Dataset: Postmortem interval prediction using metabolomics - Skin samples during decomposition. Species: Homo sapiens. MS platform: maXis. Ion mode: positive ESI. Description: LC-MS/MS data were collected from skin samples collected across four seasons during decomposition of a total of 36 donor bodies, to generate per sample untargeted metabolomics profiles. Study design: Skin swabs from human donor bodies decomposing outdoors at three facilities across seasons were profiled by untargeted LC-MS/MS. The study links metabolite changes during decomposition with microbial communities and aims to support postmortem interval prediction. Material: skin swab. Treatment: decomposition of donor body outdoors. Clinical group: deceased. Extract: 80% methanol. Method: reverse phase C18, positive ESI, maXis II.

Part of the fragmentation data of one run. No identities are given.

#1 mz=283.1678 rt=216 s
{"peaks": {"81.076": 192, "105.071": 213, "107.050": 250, "181.062": 176, "186.160": 162, "213.101": 178, "227.200": 218, "229.100": 207, "242.038": 213, "263.230": 157, "265.252": 292, "281.158": 194, "281.222": 215, "283.164": 1000}}

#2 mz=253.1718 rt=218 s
{"peaks": {"109.068": 705, "125.070": 968, "125.106": 885, "188.129": 721, "195.011": 672, "197.123": 1000, "219.093": 623, "225.214": 656, "235.169": 639, "237.210": 754, "244.052": 902}}

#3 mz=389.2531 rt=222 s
{"peaks": {"167.078": 113, "175.088": 67, "209.156": 73, "233.082": 71, "239.144": 76, "245.133": 109, "276.065": 69, "305.066": 72, "337.111": 105, "369.134": 112, "373.154": 83, "387.147": 140, "387.195": 93, "389.253": 1000}}

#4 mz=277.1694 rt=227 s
{"peaks": {"105.024": 52, "105.072": 120, "155.103": 46, "173.104": 43, "203.072": 50, "208.035": 54, "217.092": 54, "217.192": 42, "225.038": 54, "241.072": 51, "259.124": 46, "266.107": 54, "267.062": 54, "277.173": 1000}}

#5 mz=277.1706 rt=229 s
{"peaks": {"103.057": 86, "107.073": 123, "175.109": 79, "191.069": 86, "206.063": 99, "219.096": 116, "226.107": 89, "241.133": 92, "257.257": 84, "259.130": 86, "260.202": 75, "273.138": 91, "275.134": 151, "277.168": 1000}}

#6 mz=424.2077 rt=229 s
{"peaks": {"114.043": 79, "163.076": 85, "180.979": 87, "233.078": 1000, "234.083": 100, "235.086": 146, "249.044": 79, "253.096": 73, "321.212": 90, "323.076": 95, "365.071": 77, "396.208": 74, "399.140": 80, "422.229": 104}}

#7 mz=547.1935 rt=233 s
{"peaks": {"233.081": 129, "234.077": 33, "284.178": 20, "335.164": 38, "336.987": 27, "337.105": 1000, "338.110": 262, "339.116": 24}}

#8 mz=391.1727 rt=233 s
{"peaks": {"107.091": 47, "113.096": 46, "157.090": 69, "167.084": 41, "189.105": 51, "217.141": 123, "231.128": 75, "233.118": 72, "241.052": 37, "373.215": 115, "375.240": 45, "389.150": 72, "389.192": 57, "391.177": 1000}}

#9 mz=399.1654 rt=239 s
{"peaks": {"105.032": 638, "144.064": 208, "148.069": 174, "149.062": 1000, "183.140": 211, "189.055": 232, "189.075": 261, "193.082": 185, "211.097": 227, "233.093": 336, "293.109": 370, "337.116": 310, "347.188": 203, "397.223": 323}}

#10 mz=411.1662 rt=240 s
{"peaks": {"119.088": 240, "143.107": 303, "195.109": 266, "235.020": 270, "249.185": 262, "291.115": 303, "312.049": 243, "339.055": 225, "347.223": 266, "391.198": 247, "409.188": 318, "409.216": 393, "409.256": 704, "411.161": 1000}}

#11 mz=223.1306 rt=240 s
{"peaks": {"82.110": 66, "107.086": 164, "125.102": 577, "134.072": 190, "134.090": 529, "143.108": 1000, "148.891": 51, "156.093": 245, "188.142": 511, "203.025": 73, "206.121": 73, "206.171": 215, "207.148": 219}}

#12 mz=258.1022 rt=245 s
{"peaks": {"105.033": 479, "106.039": 338, "117.086": 204, "160.991": 469, "163.077": 438, "164.075": 608, "178.991": 265, "179.009": 291, "180.007": 201, "197.011": 613, "214.997": 296, "215.021": 1000, "240.184": 211, "258.106": 379}}

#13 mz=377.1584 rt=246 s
{"peaks": {"105.034": 55, "160.992": 115, "178.998": 41, "197.012": 93, "197.079": 34, "198.016": 21, "209.069": 30, "215.023": 76, "258.101": 1000, "259.103": 95, "277.069": 36, "295.081": 169, "313.102": 49, "314.100": 25}}

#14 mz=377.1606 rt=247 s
{"peaks": {"160.989": 224, "179.001": 80, "192.068": 66, "196.997": 98, "197.012": 89, "197.061": 61, "215.023": 180, "258.100": 1000, "259.102": 99, "277.073": 117, "289.121": 54, "295.085": 314, "296.074": 64, "313.095": 137}}

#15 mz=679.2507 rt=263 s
{"peaks": {"337.107": 483, "338.108": 99, "339.000": 25, "351.187": 24, "353.239": 24, "363.191": 22, "365.133": 1000, "366.141": 197, "367.091": 25, "367.135": 79, "367.198": 26, "403.193": 23, "415.161": 21, "522.246": 28}}

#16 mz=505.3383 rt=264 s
{"peaks": {"84.084": 40, "185.093": 41, "186.117": 37, "204.126": 44, "230.082": 38, "251.107": 42, "259.186": 46, "261.109": 40, "262.113": 64, "287.209": 39, "337.097": 42, "353.009": 40, "486.327": 42, "505.335": 1000}}

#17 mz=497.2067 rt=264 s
{"peaks": {"182.124": 77, "209.145": 72, "216.091": 88, "226.753": 75, "233.078": 169, "259.096": 81, "261.110": 1000, "262.107": 212, "325.086": 76, "386.286": 75, "437.128": 75, "437.187": 104, "479.290": 102, "495.234": 130}}

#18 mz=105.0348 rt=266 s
{"peaks": {"79.268": 51, "105.035": 1000}}

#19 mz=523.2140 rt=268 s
{"peaks": {"117.067": 58, "223.096": 45, "237.146": 45, "261.101": 55, "332.204": 55, "343.158": 70, "403.171": 72, "463.133": 54, "463.196": 141, "465.177": 46, "520.306": 54, "521.278": 73, "521.355": 83, "523.214": 1000}}

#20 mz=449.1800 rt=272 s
{"peaks": {"164.105": 117, "166.133": 45, "233.086": 48, "261.172": 55, "264.204": 70, "282.174": 61, "293.212": 48, "328.176": 49, "333.222": 49, "393.265": 54, "447.165": 48, "447.242": 122, "447.311": 46, "449.175": 1000}}

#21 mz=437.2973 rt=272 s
{"peaks": {"96.065": 62, "105.030": 50, "123.052": 60, "141.068": 67, "142.071": 52, "183.114": 45, "204.142": 46, "237.105": 48, "263.082": 48, "331.124": 50, "403.309": 51, "435.189": 75, "435.270": 490, "437.300": 1000}}

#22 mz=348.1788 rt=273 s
{"peaks": {"89.051": 135, "97.070": 166, "105.005": 146, "105.035": 213, "105.068": 152, "106.057": 137, "157.128": 130, "226.149": 249, "237.147": 132, "257.149": 146, "327.160": 117, "330.170": 224, "346.239": 130, "348.180": 1000}}

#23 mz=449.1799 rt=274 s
{"peaks": {"149.028": 621, "149.060": 1000, "193.089": 626, "227.118": 290, "227.138": 278, "237.081": 228, "241.143": 438, "245.141": 255, "259.157": 276, "411.250": 183, "429.253": 445, "430.257": 169, "447.269": 164, "449.176": 901}}

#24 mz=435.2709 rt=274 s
{"peaks": {"122.097": 162, "148.103": 120, "212.126": 145, "239.137": 162, "297.173": 162, "309.153": 140, "320.217": 184, "355.212": 162, "360.180": 125, "415.248": 142, "433.172": 132, "433.199": 140, "433.247": 424, "435.267": 1000}}

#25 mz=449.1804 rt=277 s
{"peaks": {"168.066": 129, "229.067": 325, "261.100": 96, "317.224": 123, "346.128": 93, "346.216": 117, "389.185": 104, "411.255": 125, "429.305": 98, "432.305": 103, "447.174": 140, "447.222": 117, "447.255": 366, "449.179": 1000}}

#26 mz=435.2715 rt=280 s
{"peaks": {"109.082": 261, "175.100": 379, "200.063": 316, "223.080": 257, "230.089": 245, "233.071": 296, "247.070": 229, "248.185": 352, "293.161": 356, "377.129": 328, "433.194": 249, "433.217": 289, "433.262": 1000, "433.293": 925}}

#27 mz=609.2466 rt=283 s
{"peaks": {"191.011": 47, "227.140": 131, "267.147": 67, "337.094": 71, "352.226": 45, "353.091": 51, "365.143": 52, "429.194": 89, "489.201": 129, "490.193": 74, "549.224": 108, "550.218": 100, "607.373": 53, "609.253": 1000}}

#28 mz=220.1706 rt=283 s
{"peaks": {"89.115": 795, "122.089": 1000, "122.100": 974, "215.013": 500}}

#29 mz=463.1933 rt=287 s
{"peaks": {"93.067": 21, "95.084": 19, "155.104": 19, "199.049": 20, "233.040": 32, "234.084": 28, "243.092": 22, "347.111": 108, "348.111": 35, "399.135": 21, "461.188": 30, "461.224": 49, "461.301": 19, "463.194": 1000}}

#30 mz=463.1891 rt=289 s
{"peaks": {"135.107": 37, "185.137": 41, "190.088": 37, "217.081": 50, "243.078": 149, "276.199": 37, "347.115": 70, "355.111": 41, "413.119": 37, "443.267": 43, "446.273": 39, "460.316": 42, "461.329": 52, "463.189": 1000}}
